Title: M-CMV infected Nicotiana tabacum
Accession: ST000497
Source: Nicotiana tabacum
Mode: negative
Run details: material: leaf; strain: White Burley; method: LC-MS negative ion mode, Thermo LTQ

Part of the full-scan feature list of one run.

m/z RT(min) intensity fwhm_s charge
248.1 0.67 2.1e4 3 -
231.2 0.67 2.0e4 3 -
332.1 0.67 1.6e4 2 -
410.1 0.67 1.2e4 2 -
268.0 0.67 9.9e3 4 -
118.1 0.67 8.4e3 3 -
325.1 0.67 8.1e3 3 -
381.1 0.67 6.8e3 4 -
285.0 0.67 6.1e3 3 -
186.1 0.68 4.2e5 2 1
185.2 0.68 1.5e5 2 -
222.1 0.68 1.1e5 2 1
191.0 0.68 1.1e5 2 1
373.1 0.68 7.5e4 2 1
232.1 0.68 7.0e4 2 1
224.1 0.68 4.9e4 2 -
366.1 0.68 4.1e4 2 1
184.2 0.68 3.3e4 2 -
372.2 0.68 3.0e4 2 -
365.4 0.68 2.4e4 2 -
83.0 0.68 1.8e4 2 -
105.1 0.68 1.8e4 4 1
167.2 0.68 1.5e4 3 -
404.0 0.68 1.5e4 3 -
149.1 0.68 1.5e4 6 1
119.0 0.68 1.2e4 16 -
166.2 0.68 8.5e3 3 -
270.1 0.68 7.9e3 3 -
371.0 0.68 7.8e3 3 -
341.2 0.68 7.7e3 2 -
85.0 0.68 7.2e3 2 -
168.2 0.68 6.8e3 3 -
183.2 0.68 6.3e3 2 -
179.0 0.69 3.3e5 3 1
133.0 0.69 9.2e4 5 -
215.1 0.69 7.8e4 3 1
225.0 0.69 4.3e4 3 1
89.1 0.69 2.8e4 11 -
217.2 0.69 2.6e4 3 1
221.1 0.69 1.2e4 3 -
359.0 0.69 1.2e4 3 -
143.1 0.69 1.0e4 4 -
151.2 0.69 6.9e3 4 -
318.7 0.69 6.2e3 7 -
242.0 0.70 6.9e4 3 1
123.2 0.70 1.1e4 2 -
101.1 0.70 7.7e3 13 -
397.0 0.70 6.3e3 3 -
87.0 0.70 2.0e4 3 -
279.0 0.70 1.5e4 3 -
121.1 0.70 7.7e3 17 -
207.9 0.70 7.7e3 3 -
103.0 0.71 7.6e3 7 -
337.1 0.71 7.6e3 2 -
129.1 0.73 1.0e4 7 -
137.1 0.73 8.9e3 3 -
212.1 0.73 6.6e3 2 -
90.3 0.73 6.5e3 6 -
298.9 0.73 6.4e3 5 -
134.1 0.73 6.3e3 6 -
205.0 0.73 6.2e3 3 -
102.1 0.73 6.0e3 8 -
160.9 0.74 7.6e4 9 -
260.7 0.74 1.8e4 9 -
260.1 0.74 9.9e3 2 -
114.1 0.74 7.4e3 2 -
355.1 0.74 6.1e3 3 -
415.2 0.75 7.6e4 2 1
453.2 0.75 2.3e4 2 1
259.1 0.75 1.0e4 3 -
461.1 0.75 9.4e3 2 1
437.1 0.75 7.8e3 3 1
160.2 0.76 1.7e4 2 -
253.1 0.77 2.7e4 3 1
158.1 0.78 7.4e3 3 -
173.1 0.80 1.1e4 2 -
188.1 0.81 1.1e4 2 -
341.1 0.82 2.0e4 2 1
116.1 0.87 1.5e4 3 -
310.9 0.87 9.8e3 2 1
174.1 0.88 9.3e3 2 -
329.1 0.95 1.5e4 2 1
122.1 0.99 6.2e3 3 -
222.7 1.01 2.7e4 20 -
197.0 1.03 6.6e3 2 -
395.1 1.03 6.4e3 2 1
312.7 1.07 8.3e3 3 1
151.0 1.08 3.0e5 2 1
208.9 1.08 9.9e3 3 -
268.8 1.08 8.5e3 3 1
343.1 1.08 6.8e3 2 1
196.9 1.08 6.3e3 3 1
279.0 1.11 7.9e3 4 1
246.9 1.17 2.9e4 1 1
405.1 1.17 1.0e4 2 1
123.1 1.17 7.7e3 2 -
218.1 1.18 1.4e5 2 1
309.2 1.18 1.2e4 2 1
203.1 1.18 6.3e3 2 1
180.0 1.18 6.6e3 5 -
168.0 1.21 2.6e4 3 1
187.0 1.24 3.9e4 2 1
243.9 1.28 4.8e4 3 1
297.1 1.29 9.1e3 2 1
459.0 1.29 7.0e3 2 1
328.9 1.34 3.1e4 2 1
361.2 1.34 6.5e3 2 1
285.1 1.34 6.5e3 2 1
315.1 1.37 2.0e5 2 1
243.1 1.37 1.7e5 2 1
558.9 1.37 2.9e4 2 1
289.0 1.37 1.3e4 2 1
486.9 1.37 1.1e4 1 1
111.0 1.37 1.1e4 2 -
558.3 1.37 7.6e3 2 -
306.0 1.38 2.7e4 2 1
279.1 1.38 2.2e4 2 1
133.0 1.39 5.3e5 2 1
377.1 1.39 1.1e4 2 1
130.1 1.39 2.6e4 2 -
341.1 1.41 1.1e4 2 1
218.1 1.43 1.0e5 2 1
237.0 1.43 2.0e4 2 1
315.1 1.43 1.9e4 2 1
243.0 1.45 8.8e4 2 1
166.0 1.47 6.8e3 3 -
352.9 1.48 1.1e4 2 1
301.2 1.48 6.1e3 2 1
515.2 1.52 7.3e3 2 1
285.1 1.57 2.9e4 2 1
419.1 1.57 6.0e3 2 1
385.1 1.58 3.1e4 2 1
138.0 1.58 1.2e4 2 -
282.1 1.58 2.1e4 2 -
299.1 1.59 4.3e4 1 1
207.1 1.59 1.3e4 2 1
134.0 1.60 1.7e5 2 1
197.0 1.60 2.4e4 2 1
180.0 1.60 7.9e3 2 -
353.1 1.61 2.9e4 3 1
293.1 1.61 1.6e4 2 1
260.9 1.62 1.1e4 2 1
373.0 1.63 1.0e4 2 1
232.1 1.63 6.7e3 2 -
331.1 1.64 1.9e4 2 1
446.3 1.66 8.0e3 2 1
293.1 1.67 2.1e4 2 1
309.1 1.68 2.0e4 1 1
352.7 1.68 6.4e3 3 -
251.0 1.71 1.0e4 2 1
367.2 1.71 7.0e3 2 1
330.2 1.72 2.2e4 2 1
136.0 1.72 1.3e4 3 -
355.0 1.73 1.4e4 2 1
201.0 1.73 8.1e3 2 1
187.0 1.75 6.2e3 3 1
372.1 1.76 6.5e3 2 1
385.0 1.77 7.4e3 2 1
343.1 1.78 1.9e4 2 1
251.1 1.80 2.3e4 2 1
307.1 1.80 1.2e4 2 1
354.9 1.88 3.8e4 2 1
311.1 1.88 9.2e3 2 1
155.1 1.88 6.2e3 2 -
345.1 1.89 1.0e4 3 1
315.1 1.91 9.1e3 2 1
342.0 1.91 7.0e3 1 1
279.1 1.91 6.0e3 2 1
172.1 1.92 1.6e5 2 1
171.1 1.92 8.9e4 2 -
170.1 1.92 5.6e4 2 -
169.1 1.93 1.8e4 2 -
90.9 1.93 5.9e4 190 -
337.1 1.94 6.2e4 2 1
353.1 1.94 3.6e4 2 1
164.0 1.95 7.9e4 2 1
327.2 1.98 7.0e3 3 1
241.1 2.02 2.5e4 2 1
186.1 2.02 1.7e4 3 -
449.2 2.08 1.5e4 2 1
353.1 2.08 9.4e3 2 1
146.0 2.09 6.6e3 32 -
213.2 2.14 8.4e3 27 -
367.1 2.14 6.6e4 2 1
349.2 2.15 8.1e3 2 1
208.2 2.16 1.3e6 2 1
417.0 2.16 2.3e5 2 1
254.0 2.16 3.2e4 2 -
664.4 2.16 1.2e4 2 1
439.2 2.16 1.2e4 2 1
625.9 2.16 1.2e4 2 1
253.3 2.16 1.1e4 3 -
648.5 2.16 1.0e4 2 1
455.3 2.16 6.7e3 2 1
207.1 2.17 8.8e4 2 -
416.3 2.17 5.9e4 2 -
415.3 2.17 6.9e3 2 -
203.1 2.20 1.9e4 2 1
247.1 2.24 1.5e4 2 1
159.1 2.25 6.1e3 3 1
